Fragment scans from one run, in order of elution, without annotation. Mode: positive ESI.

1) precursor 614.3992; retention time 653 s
over 50% | 334.159
15 to 50% | 277.088, 278.093, 295.100, 335.168
4 to 15% | 255.065, 263.072, 275.074, 281.081, 291.102, 332.150, 333.151, 336.173, 337.168

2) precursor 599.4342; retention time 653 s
over 50% | 319.193, 337.204
15 to 50% | 338.208
4 to 15% | 320.198
up to 4% | 355.212, 360.224

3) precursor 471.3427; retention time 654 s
over 50% | 471.344
15 to 50% | 319.260
4 to 15% | 107.092, 108.090, 143.084, 163.076, 179.066, 193.086, 201.131, 239.143, 319.193, 320.261, 321.269, 469.315

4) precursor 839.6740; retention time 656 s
over 50% | 379.282, 483.380
15 to 50% | 484.385
4 to 15% | 155.068, 184.078, 380.284, 399.178, 484.345, 485.367
up to 4% | 177.094, 465.125, 481.368, 483.293, 836.584

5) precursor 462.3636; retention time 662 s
over 50% | 165.091
15 to 50% | 164.085, 205.124
4 to 15% | 136.087, 137.095, 149.095, 163.111, 166.096, 175.112, 177.091, 189.091, 191.103, 203.106, 444.360

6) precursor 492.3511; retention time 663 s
over 50% | 192.048
15 to 50% | 456.328
4 to 15% | 109.094, 159.111, 165.085, 175.138, 193.052, 194.047, 197.082, 253.197, 457.328, 458.328, 472.376, 474.336

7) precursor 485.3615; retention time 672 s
over 50% | 321.276, 483.380, 485.356
15 to 50% | 322.278
4 to 15% | 321.223, 453.370
up to 4% | 165.098, 186.067, 187.075, 228.229, 323.271, 453.340, 482.396, 483.191

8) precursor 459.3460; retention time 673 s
over 50% | 165.091
15 to 50% | 205.125
4 to 15% | 107.090, 109.101, 149.095, 163.111, 164.084, 191.108, 203.108, 219.139, 426.352, 444.356
up to 4% | 147.116, 217.124

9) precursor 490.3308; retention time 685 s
over 50% | 490.331
15 to 50% | 95.084, 119.082, 121.101, 123.117, 145.104, 147.120, 163.150, 178.090, 201.159, 214.120, 339.269, 357.277, 455.321

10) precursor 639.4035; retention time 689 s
over 50% | 639.403
4 to 15% | 177.088, 261.146, 266.285, 529.318, 547.342, 548.346, 565.331, 621.390, 622.399
up to 4% | 109.009, 148.038, 191.108, 273.139

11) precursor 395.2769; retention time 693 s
over 50% | 174.990, 189.006
15 to 50% | 131.001, 143.000, 145.014, 158.995, 170.994, 173.010, 176.985, 177.006, 181.052, 185.011, 191.001, 199.027

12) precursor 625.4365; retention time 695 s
over 50% | 622.029
15 to 50% | 623.032
4 to 15% | 477.989, 540.007, 558.017
up to 4% | 393.971, 413.976, 415.971, 455.987, 475.992, 541.010

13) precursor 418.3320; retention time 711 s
over 50% | 137.060, 177.090, 400.335
15 to 50% | 136.052, 138.067, 161.130, 175.075, 273.222, 401.334, 418.333
4 to 15% | 150.066, 163.076, 191.108, 255.212

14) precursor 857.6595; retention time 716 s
over 50% | 440.326, 441.332
15 to 50% | 442.336, 857.660
up to 4% | 437.196

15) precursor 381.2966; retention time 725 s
over 50% | 174.989, 185.012, 189.007, 203.022
15 to 50% | 131.000, 142.999, 153.021, 157.015, 170.996, 176.984, 181.051, 187.003, 191.001, 199.026

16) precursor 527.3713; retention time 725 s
over 50% | 397.269, 527.373
15 to 50% | 398.278
4 to 15% | 149.099, 159.117, 165.127, 181.073, 209.075, 218.054, 255.111, 339.147, 342.323, 399.281, 525.352

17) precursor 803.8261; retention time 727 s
over 50% | 244.131
15 to 50% | 147.079, 184.075
4 to 15% | 227.099, 245.133, 246.138, 362.210, 440.292, 448.359, 448.396, 449.273, 461.289, 590.312, 801.545

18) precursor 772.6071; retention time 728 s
over 50% | 255.209, 712.587, 772.611
15 to 50% | 256.214, 665.550, 694.574, 713.592, 714.602
4 to 15% | 161.096, 165.092, 184.073, 666.550, 695.574, 754.601

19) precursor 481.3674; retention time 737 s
over 50% | 481.365
4 to 15% | 213.048, 225.083, 479.346
up to 4% | 145.011, 184.949, 209.081, 246.879, 251.078, 304.932, 479.304

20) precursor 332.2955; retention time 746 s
over 50% | 332.292
15 to 50% | 93.070, 95.084, 121.098, 135.079, 138.128, 154.123, 163.148, 179.176, 182.153, 203.108, 218.859, 238.217, 276.875

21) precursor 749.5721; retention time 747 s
over 50% | 357.279
15 to 50% | 339.265, 355.265, 358.279
4 to 15% | 176.148, 177.161, 201.167, 215.182, 243.214, 247.172, 249.176, 261.181, 275.202, 373.273

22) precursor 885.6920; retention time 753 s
over 50% | 454.342
15 to 50% | 455.346
4 to 15% | 456.349, 885.687
up to 4% | 602.402

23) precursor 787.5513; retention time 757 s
over 50% | 184.072
15 to 50% | 524.500, 525.510, 787.544
4 to 15% | 185.079, 312.291, 326.300, 413.272, 526.517, 785.543
up to 4% | 383.707, 454.329, 481.229, 785.161

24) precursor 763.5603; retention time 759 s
over 50% | 184.073, 355.264
15 to 50% | 309.257, 337.252, 373.271
4 to 15% | 185.078, 356.265, 357.277, 374.282, 391.280, 760.577
up to 4% | 245.153, 311.269, 358.285

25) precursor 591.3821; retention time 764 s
over 50% | 206.064, 307.076, 470.343
15 to 50% | 204.046, 471.349
4 to 15% | 207.056, 208.057, 250.047, 308.083, 470.285, 472.351, 573.369, 588.560, 591.384

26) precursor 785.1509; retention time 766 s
over 50% | 184.073
15 to 50% | 785.143
4 to 15% | 149.097, 524.500
up to 4% | 301.264, 337.158, 464.251, 525.497

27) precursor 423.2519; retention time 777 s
over 50% | 174.990, 189.004
15 to 50% | 131.000, 148.961, 158.994, 170.994, 173.011, 176.989, 185.009, 191.005, 195.067, 199.005, 199.027, 341.194

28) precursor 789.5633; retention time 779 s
over 50% | 789.564
15 to 50% | 184.072
4 to 15% | 397.271, 415.283
up to 4% | 185.075, 186.071, 341.149, 398.279, 416.294, 771.564, 772.565, 786.586, 787.551, 787.593

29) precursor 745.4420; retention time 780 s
over 50% | 357.278
15 to 50% | 184.074, 745.440
4 to 15% | 161.133, 211.151, 215.177, 247.171, 261.187, 321.256, 339.197, 339.269, 469.231, 489.195, 743.505

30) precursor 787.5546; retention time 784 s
over 50% | 184.074, 787.549
4 to 15% | 185.074, 395.252, 396.256
up to 4% | 86.097, 173.129, 241.199, 264.261, 349.281, 397.280, 771.570, 784.502, 785.558

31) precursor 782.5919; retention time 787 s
over 50% | 184.073
15 to 50% | 355.263, 729.541
4 to 15% | 120.967, 126.091, 185.080, 323.253, 329.189, 356.268, 357.280, 373.272, 374.274, 395.248, 524.493

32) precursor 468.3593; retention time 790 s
over 50% | 468.359
15 to 50% | 160.074, 186.065, 305.279
4 to 15% | 163.078, 227.109
up to 4% | 123.043, 209.075, 235.002

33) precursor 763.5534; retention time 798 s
over 50% | 184.073, 355.262
15 to 50% | 337.253
4 to 15% | 185.078, 309.259, 356.271, 357.283, 373.276, 728.533, 760.569
up to 4% | 121.103, 277.178, 338.255, 727.538

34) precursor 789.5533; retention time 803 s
over 50% | 184.072
15 to 50% | 787.550, 789.562
4 to 15% | 185.075, 415.294
up to 4% | 397.271, 787.458

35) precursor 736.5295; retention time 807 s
over 50% | 592.435, 610.448, 717.517, 736.534
15 to 50% | 593.435, 594.439, 611.452, 718.532
4 to 15% | 151.075, 165.090, 184.074, 191.102, 612.447, 719.523

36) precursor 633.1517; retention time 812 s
over 50% | 633.152
4 to 15% | 224.064, 225.058, 226.043, 227.043, 285.008, 287.009, 299.062, 301.060, 355.070, 356.072, 357.066, 358.071, 359.041

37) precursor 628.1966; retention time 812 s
over 50% | 223.064, 285.009, 299.060, 355.069
15 to 50% | 225.042, 281.051, 286.014, 356.069, 357.066, 359.028
4 to 15% | 224.063, 300.060, 360.030, 371.101

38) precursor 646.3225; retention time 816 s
over 50% | 195.921, 213.932, 231.942, 236.946
15 to 50% | 115.965, 117.960, 133.974, 156.990, 158.984, 197.914, 215.927, 233.938, 238.948, 423.253

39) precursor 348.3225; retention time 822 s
over 50% | 348.326
15 to 50% | 112.078
4 to 15% | 140.103, 166.128, 280.271

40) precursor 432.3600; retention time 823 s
over 50% | 191.107
15 to 50% | 151.076, 164.083
4 to 15% | 135.080, 152.082, 165.088, 177.091, 189.089, 190.095, 192.112, 203.106, 205.122
up to 4% | 137.060, 295.299

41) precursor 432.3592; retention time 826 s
over 50% | 191.107
15 to 50% | 151.075, 164.083, 189.091
4 to 15% | 135.080, 152.082, 163.113, 165.090, 177.091, 192.110, 203.106, 205.121
up to 4% | 173.098, 190.097

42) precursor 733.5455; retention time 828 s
over 50% | 184.072, 733.539
4 to 15% | 95.090, 179.071, 181.082, 185.075, 215.176, 309.257, 319.219, 356.247, 545.521, 610.452, 731.429, 731.538

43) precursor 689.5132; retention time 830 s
over 50% | 689.516
4 to 15% | 123.077, 147.117, 149.129, 175.078, 192.073, 245.154, 264.262, 265.269, 279.231, 552.537, 686.443, 687.447, 687.493

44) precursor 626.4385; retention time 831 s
over 50% | 623.033
15 to 50% | 624.034
4 to 15% | 478.995, 541.011, 542.017, 559.020, 608.433, 622.024
up to 4% | 393.962, 456.986, 477.000, 477.992, 540.006, 609.431

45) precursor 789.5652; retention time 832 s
over 50% | 184.073, 789.564
4 to 15% | 185.074, 397.271
up to 4% | 149.097, 181.082, 186.075, 339.246, 357.272, 415.280, 416.288, 786.526, 787.619

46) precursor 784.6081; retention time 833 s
over 50% | 184.073
15 to 50% | 357.277
4 to 15% | 185.076, 339.269, 358.285

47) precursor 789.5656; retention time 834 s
over 50% | 789.564
4 to 15% | 184.073, 415.280
up to 4% | 185.074, 357.280, 358.285, 359.288, 397.274, 398.279, 416.284

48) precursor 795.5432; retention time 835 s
over 50% | 357.280
15 to 50% | 184.074, 358.286, 431.208, 792.577
4 to 15% | 189.162, 286.069, 321.253, 413.198, 429.192, 538.523, 791.573, 793.488, 793.563

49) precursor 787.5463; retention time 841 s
over 50% | 184.074
15 to 50% | 787.548
4 to 15% | 185.074
up to 4% | 357.274, 358.276, 413.262, 414.270

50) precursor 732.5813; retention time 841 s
over 50% | 184.073, 414.300
15 to 50% | 339.269, 415.304
4 to 15% | 158.078, 215.177, 217.195, 229.157, 257.195, 304.192, 321.252, 552.529, 592.430, 713.487

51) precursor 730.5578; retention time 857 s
over 50% | 414.303
15 to 50% | 184.072, 215.181, 321.263, 339.269, 415.304
4 to 15% | 145.100, 158.079, 175.147, 229.156, 229.196, 252.161, 332.220, 413.287

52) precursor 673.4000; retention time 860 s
over 50% | 184.073, 308.295
15 to 50% | 309.297, 334.084
4 to 15% | 184.046, 194.999, 260.040, 316.069, 335.088, 336.090, 641.354, 642.352, 671.479
up to 4% | 195.097

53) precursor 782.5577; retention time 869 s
over 50% | 184.073, 464.281
15 to 50% | 339.266
4 to 15% | 185.076, 215.181, 229.164, 313.275, 356.187, 465.283, 466.298, 613.482
up to 4% | 229.200, 239.181, 288.120

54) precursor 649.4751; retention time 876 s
over 50% | 649.475
15 to 50% | 421.263
4 to 15% | 121.103, 127.114, 128.031, 229.179, 480.495, 562.440, 563.446, 631.475, 647.417

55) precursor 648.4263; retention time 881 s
over 50% | 648.427
15 to 50% | 396.219
4 to 15% | 87.043, 113.062, 149.130, 223.094, 267.211, 346.238, 585.496

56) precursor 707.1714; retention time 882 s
over 50% | 707.170
4 to 15% | 184.076, 223.063, 225.043, 227.043, 285.012, 299.064, 301.057, 355.067, 356.067, 357.070, 358.068, 607.384, 648.422

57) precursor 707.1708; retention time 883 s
over 50% | 707.169
4 to 15% | 223.064, 225.042, 285.009, 299.060, 301.060, 355.068, 356.073, 357.067, 358.067, 359.023, 360.027, 361.027
up to 4% | 287.006

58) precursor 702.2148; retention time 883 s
over 50% | 299.062, 355.070
15 to 50% | 223.063, 225.043, 285.010, 356.070, 359.026, 371.102, 429.089
4 to 15% | 281.051, 300.061, 341.018, 357.068, 360.029

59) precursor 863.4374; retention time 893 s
over 50% | 695.522
15 to 50% | 696.529
4 to 15% | 325.269, 337.232, 351.186, 695.396, 696.419, 697.527, 698.517, 863.427

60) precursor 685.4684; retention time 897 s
over 50% | 573.481, 655.467
15 to 50% | 81.073, 169.026, 243.214, 261.217, 309.260, 317.244, 427.254, 510.475, 574.485, 575.501, 656.462, 683.454

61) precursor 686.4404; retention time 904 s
over 50% | 686.445
15 to 50% | 313.273, 317.254, 573.498, 574.477
4 to 15% | 169.024, 239.233, 243.212, 247.166, 261.183, 261.224, 318.243, 514.467, 655.456

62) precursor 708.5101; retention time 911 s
over 50% | 495.265, 551.329, 607.395
15 to 50% | 439.201, 496.268, 552.324, 608.396, 663.455, 664.460
4 to 15% | 383.143, 440.212, 497.261, 599.511, 609.397

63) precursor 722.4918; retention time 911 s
over 50% | 685.433
15 to 50% | 495.264, 551.327, 552.330, 607.389, 663.448
4 to 15% | 135.116, 439.203, 496.266, 595.472, 608.393, 664.457
up to 4% | 573.477, 596.460

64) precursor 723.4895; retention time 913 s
over 50% | 685.435
15 to 50% | 495.268, 551.327, 607.388, 686.435
4 to 15% | 439.204, 496.271, 552.331, 608.394, 663.452
up to 4% | 595.469, 664.458

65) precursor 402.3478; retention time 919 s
over 50% | 137.059, 177.091
15 to 50% | 136.052, 138.066, 191.141, 262.051, 278.081, 402.349
4 to 15% | 149.058, 150.065, 163.075, 178.093, 191.111, 280.077

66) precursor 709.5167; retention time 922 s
over 50% | 495.265, 551.329, 607.390, 663.449
15 to 50% | 439.202, 496.270, 552.335, 608.394, 664.458
4 to 15% | 440.202, 497.272, 553.343, 599.505, 665.454

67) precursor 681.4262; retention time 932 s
over 50% | 495.263, 551.329
15 to 50% | 439.202, 481.208, 496.266, 513.240, 552.338, 569.302, 607.389, 608.388, 663.457
4 to 15% | 537.279, 570.306, 625.362

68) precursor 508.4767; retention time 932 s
over 50% | 236.237
15 to 50% | 224.237
4 to 15% | 112.125, 135.114, 208.211, 225.239, 237.240, 252.267, 254.244, 256.263, 264.268, 265.270, 270.281, 494.490

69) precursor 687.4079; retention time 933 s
over 50% | 685.434

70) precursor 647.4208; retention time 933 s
over 50% | 647.427
15 to 50% | 535.292
4 to 15% | 309.141, 423.165, 477.360, 479.226, 536.316, 591.353, 592.358, 645.438, 645.476

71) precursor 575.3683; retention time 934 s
over 50% | 209.055, 334.239, 475.352
15 to 50% | 352.250, 476.354
4 to 15% | 111.084, 124.006, 163.112, 252.272, 334.194, 335.240, 573.417, 573.497, 575.367

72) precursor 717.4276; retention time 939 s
over 50% | 669.403, 670.405, 702.400, 703.404
15 to 50% | 402.287, 497.281, 687.418
4 to 15% | 414.303, 416.301, 481.242, 671.413, 688.427, 704.411, 717.427

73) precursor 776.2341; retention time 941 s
over 50% | 355.071
15 to 50% | 149.045, 223.063, 225.044, 285.007, 299.060, 356.070, 359.029, 371.102, 429.089
4 to 15% | 286.005, 300.058, 357.067, 360.029

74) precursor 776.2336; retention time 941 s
over 50% | 355.069
15 to 50% | 223.062, 225.044, 281.050, 285.009, 299.061, 356.071, 357.068, 359.028, 371.101, 429.088
4 to 15% | 300.061, 341.016, 360.030

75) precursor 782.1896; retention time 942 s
over 50% | 782.188
4 to 15% | 223.063, 224.057, 225.062, 285.002, 299.063, 301.059, 355.069, 356.067, 357.066, 358.066, 359.031, 359.064, 373.096

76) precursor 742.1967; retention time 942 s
over 50% | 299.062, 359.028
15 to 50% | 149.045, 167.057, 221.084, 225.043, 239.093, 281.050, 300.066, 301.061, 344.972, 360.033, 415.034, 647.426

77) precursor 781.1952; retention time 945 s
over 50% | 781.184
15 to 50% | 299.059, 355.070, 356.069, 357.070
4 to 15% | 223.062, 225.060, 285.009, 286.010, 300.063, 301.062, 359.032, 361.028, 431.084

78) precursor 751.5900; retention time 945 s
over 50% | 357.277
15 to 50% | 358.282, 359.291
4 to 15% | 149.129, 161.134, 163.147, 195.137, 215.180, 223.166, 243.213, 249.188, 261.185, 339.270, 583.324

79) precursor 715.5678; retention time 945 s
over 50% | 357.277, 669.404, 702.397
15 to 50% | 135.118, 195.138, 221.155, 249.185, 339.267, 341.285, 358.281, 359.293, 416.311, 670.409, 703.407

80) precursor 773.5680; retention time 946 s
over 50% | 773.567
15 to 50% | 299.061, 355.070
4 to 15% | 167.054, 223.063, 225.043, 285.008, 341.018, 356.075, 357.280, 359.028, 415.278, 429.093
up to 4% | 117.091

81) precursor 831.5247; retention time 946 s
over 50% | 795.546
15 to 50% | 796.551, 797.553
4 to 15% | 115.076, 175.136, 437.257, 449.261, 451.213, 685.419, 686.449, 795.404, 829.616, 831.524
up to 4% | 828.543

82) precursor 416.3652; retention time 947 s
over 50% | 151.076
15 to 50% | 150.068, 152.080, 191.106, 416.364
up to 4% | 122.073, 123.080, 164.083, 177.090, 192.113, 205.122

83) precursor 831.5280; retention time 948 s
over 50% | 795.550, 796.560
15 to 50% | 831.522
4 to 15% | 146.981, 437.262, 438.271, 773.571, 797.549, 829.618
up to 4% | 86.098, 453.228, 462.371, 661.511, 828.752

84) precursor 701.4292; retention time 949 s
over 50% | 701.427
4 to 15% | 184.069, 193.092, 285.000, 573.494, 671.396
up to 4% | 111.086, 117.093, 295.155, 405.251, 699.602

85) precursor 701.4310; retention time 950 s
over 50% | 701.430
up to 4% | 119.084, 184.076, 237.106, 277.211, 533.349, 570.476, 573.498, 592.481, 671.389, 699.415, 699.510, 699.560, 699.617

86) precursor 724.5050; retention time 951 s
over 50% | 685.435
15 to 50% | 686.438
4 to 15% | 495.267, 549.312, 551.331, 605.374, 606.375, 607.391, 661.437, 662.439, 663.449, 679.444
up to 4% | 608.385, 687.444

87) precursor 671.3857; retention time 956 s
over 50% | 671.383
4 to 15% | 149.138, 201.161, 215.179, 321.233, 414.299
up to 4% | 121.056, 149.097, 158.083, 199.149, 211.097, 229.163, 339.266, 637.493

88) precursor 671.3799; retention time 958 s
over 50% | 671.383
4 to 15% | 414.299
up to 4% | 197.076, 201.169, 213.166, 216.182, 245.162, 293.240, 318.204, 321.257, 340.280, 415.294, 419.257, 443.187

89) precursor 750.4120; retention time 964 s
over 50% | 709.381, 710.381, 711.382
15 to 50% | 712.367
4 to 15% | 693.341, 709.258, 712.325, 713.387
up to 4% | 168.104, 499.286, 621.492, 747.468, 748.477, 748.594

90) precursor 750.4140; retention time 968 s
over 50% | 709.382, 710.384, 711.377
4 to 15% | 693.349, 712.377
up to 4% | 323.186, 709.280, 750.419

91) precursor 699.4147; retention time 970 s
over 50% | 699.414
up to 4% | 170.041, 184.071, 229.113, 237.112, 279.173, 339.264, 414.308, 416.315, 419.255, 573.494, 639.521

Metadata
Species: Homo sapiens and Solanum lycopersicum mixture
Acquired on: maXis
Sample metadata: serum percent: 25; extract: 70/30 methanol/water, SPE Oasis HLB; material: mixture of human serum (NIST SRM 1950), human fecal extracts and tomato seedling extract
Study: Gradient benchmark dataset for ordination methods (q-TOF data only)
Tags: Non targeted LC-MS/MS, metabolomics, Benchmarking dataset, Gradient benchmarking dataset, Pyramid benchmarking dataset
